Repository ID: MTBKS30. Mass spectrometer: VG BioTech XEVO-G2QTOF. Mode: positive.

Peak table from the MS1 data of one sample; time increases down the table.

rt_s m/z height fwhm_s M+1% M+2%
412 768.420 2.8e2 7 - -
412 567.242 1.5e2 5 - -
412 527.214 1.4e2 8 - -
412 419.268 1.3e2 8 - -
413 415.231 4.4e2 8 - -
413 284.604 3.8e2 8 - -
413 937.492 3.6e2 5 - -
413 996.516 3.1e2 8 - -
413 518.308 2.2e2 8 - -
413 750.380 2.1e2 10 - -
413 304.622 2.1e2 6 - -
413 1014.511 1.9e2 8 - -
415 415.223 6.2e2 8 - -
415 452.262 4.5e2 10 - -
415 530.310 4.3e2 10 34 -
415 937.524 3.7e2 6 - -
415 990.551 2.3e2 7 - -
415 281.151 2.3e2 8 - -
415 534.324 1.3e2 9 - -
415 939.514 1.2e2 6 - -
415 472.269 1.2e2 9 - -
417 434.238 6.0e2 9 - -
417 452.241 5.3e2 8 - -
417 487.272 4.0e2 5 - -
417 975.564 3.7e2 8 - -
417 228.194 3.1e2 7 - -
417 263.143 2.1e2 12 - -
417 209.150 1.6e2 8 - -
418 158.154 3.4e2 5 - -
418 90.506 3.2e2 7 - -
418 287.237 2.6e2 8 - -
418 109.099 1.2e2 8 - -
419 675.264 2.7e2 6 - -
419 110.018 2.3e2 10 - -
419 609.267 2.2e2 8 - -
419 111.521 2.1e2 10 - -
419 676.274 1.9e2 4 - -
419 497.279 1.9e2 4 - -
419 171.100 1.9e2 9 - -
419 184.989 1.8e2 13 - -
419 675.289 1.6e2 6 - -
419 513.247 1.3e2 5 - -
419 675.333 1.2e2 6 - -
419 749.364 2.9e2 7 - -
419 749.394 1.8e2 5 - -
419 269.224 1.3e2 6 - -
419 272.243 1.1e2 5 - -
420 424.300 2.0e2 3 - -
420 147.927 1.1e2 4 - -
420 471.272 5.4e2 14 - -
420 995.491 2.3e2 3 - -
420 231.048 1.9e2 12 - -
420 303.231 1.7e2 11 - -
420 295.221 1.6e2 11 - -
420 139.987 1.5e2 8 - -
421 449.229 1.7e2 3 - -
421 171.141 1.4e2 3 - -
421 128.950 1.4e2 6 - -
421 518.298 1.1e2 4 - -
422 454.263 5.5e2 5 - -
422 142.121 2.6e2 3 - -
422 533.221 2.5e2 5 - -
422 611.282 1.5e2 7 - -
423 509.230 5.9e2 6 - -
423 365.142 3.1e2 5 - -
423 443.318 1.8e2 8 - -
423 514.311 1.5e2 4 - -
423 399.220 1.2e2 3 - -
423 489.295 1.2e2 4 - -
423 436.254 4.7e2 6 - -
423 455.284 1.6e2 6 - -
423 186.959 1.3e2 3 - -
423 624.278 1.3e2 1 - -
423 123.115 1.2e2 2 - -
423 287.241 1.1e2 2 - -
424 186.952 1.5e2 9 - -
424 525.238 1.6e2 4 - -
424 113.018 1.4e2 1 - -
424 441.297 2.8e2 2 - -
424 467.238 1.8e2 1 - -
424 289.251 1.5e2 6 - -
424 407.300 1.4e2 2 - -
424 171.140 1.3e2 1 - -
424 426.311 1.2e2 2 - -
424 517.326 2.0e2 3 - -
424 148.063 1.2e2 1 - -
425 504.293 3.7e2 2 - -
425 425.310 1.9e2 2 - -
425 130.966 1.8e2 2 - -
425 530.303 1.5e2 3 42 -
425 493.238 1.3e2 2 - -
425 110.020 3.1e2 4 - -
425 529.258 2.7e2 3 - -
425 153.128 1.8e2 1 - -
425 611.298 1.4e2 2 - -
425 183.138 1.2e2 2 - -
425 514.312 1.8e2 4 45 -
425 502.279 1.5e2 1 - -
425 113.060 1.1e2 3 - -
426 449.228 2.5e2 3 - -
426 423.293 2.4e2 5 - -
426 188.959 1.5e2 8 - -
426 551.238 1.5e2 2 - -
426 211.169 1.1e2 3 - -
426 486.290 1.8e2 3 - -
426 140.993 1.3e2 3 - -
426 231.052 1.1e2 4 - -
426 169.977 2.1e2 3 - -
426 113.016 1.3e2 3 - -
427 149.132 1.5e2 11 - -
427 171.147 1.4e2 3 - -
427 125.098 1.2e2 7 - -
427 123.080 1.1e2 5 - -
427 436.260 3.9e2 6 - -
427 187.097 2.4e2 6 - -
427 142.124 2.3e2 10 - -
427 267.638 1.8e2 4 - -
428 311.198 6.3e2 3 - -
428 977.561 6.0e2 5 48 24
428 472.276 6.0e2 6 30 -
428 305.126 4.0e2 5 - -
428 1015.523 2.3e2 5 84 -
428 528.254 2.1e2 6 - -
428 530.297 1.1e2 6 - -
429 485.256 2.3e2 5 - -
429 516.341 1.9e2 5 - -
429 520.326 1.5e2 7 - -
429 130.965 1.2e2 6 - -
429 488.296 3.7e2 8 29 -
429 977.543 3.5e2 6 45 -
429 485.251 1.9e2 6 - -
429 284.610 1.4e2 5 47 -
429 431.318 1.4e2 5 - -
429 608.287 1.3e2 5 - -
429 443.314 1.3e2 6 - -
429 509.246 1.2e2 9 - -
431 283.167 5.8e2 4 - -
431 265.157 2.7e2 6 - -
431 271.245 1.8e2 6 - -
431 295.224 1.8e2 6 - -
432 171.101 5.9e2 3 - -
432 469.254 1.7e2 9 - -
432 186.983 1.5e2 6 - -
432 467.247 2.0e2 3 - -
432 509.206 1.9e2 6 - -
432 163.041 1.6e2 8 - -
432 158.001 1.4e2 8 - -
432 199.171 1.8e2 4 - -
432 171.109 1.8e2 5 - -
432 171.151 1.3e2 4 - -
432 302.180 1.1e2 5 - -
433 295.206 3.4e2 5 - -
433 423.282 1.1e2 7 - -
433 185.157 1.5e2 3 - -
434 977.464 1.4e2 3 - -
435 975.465 6.1e2 5 - -
435 954.537 5.3e2 5 - -
435 500.299 2.2e2 5 - -
435 156.989 1.2e2 7 - -
435 512.302 2.4e2 5 - -
435 269.197 1.7e2 5 - -
435 102.033 1.5e2 12 - -
435 513.293 1.5e2 5 - -
436 438.280 2.9e2 4 32 -
436 185.153 1.9e2 3 - -
436 167.143 1.8e2 18 - -
436 397.211 1.6e2 6 - -
436 182.984 1.1e2 4 - -
437 111.524 2.4e2 5 - -
437 455.277 2.3e2 6 - -
437 153.130 1.5e2 6 - -
437 186.953 1.3e2 6 - -
437 500.315 1.2e2 2 - -
438 186.978 1.8e2 4 - -
438 211.168 1.4e2 6 - -
438 297.227 1.6e2 4 - -
438 253.217 1.1e2 9 - -
439 423.297 1.9e2 3 - -
439 297.219 1.7e2 3 - -
440 204.137 2.1e2 5 - -
440 186.961 1.8e2 5 - -
440 228.271 1.4e2 3 - -
440 171.146 1.6e2 4 - -
440 154.989 1.6e2 1 - -
440 142.122 2.7e2 7 - -
440 90.505 2.7e2 4 - -
440 94.047 1.2e2 3 - -
440 433.239 3.9e2 3 - -
440 283.169 3.4e2 5 - -
440 111.521 3.3e2 3 - -
440 153.125 2.0e2 5 - -
441 514.315 4.1e2 2 - -
441 199.167 2.0e2 4 - -
441 169.975 1.6e2 1 - -
441 156.991 1.4e2 2 - -
441 527.245 1.2e2 2 - -
441 481.217 1.2e2 2 - -
441 608.300 1.1e2 1 - -
442 608.288 1.4e2 4 - -
442 514.326 3.8e2 4 - -
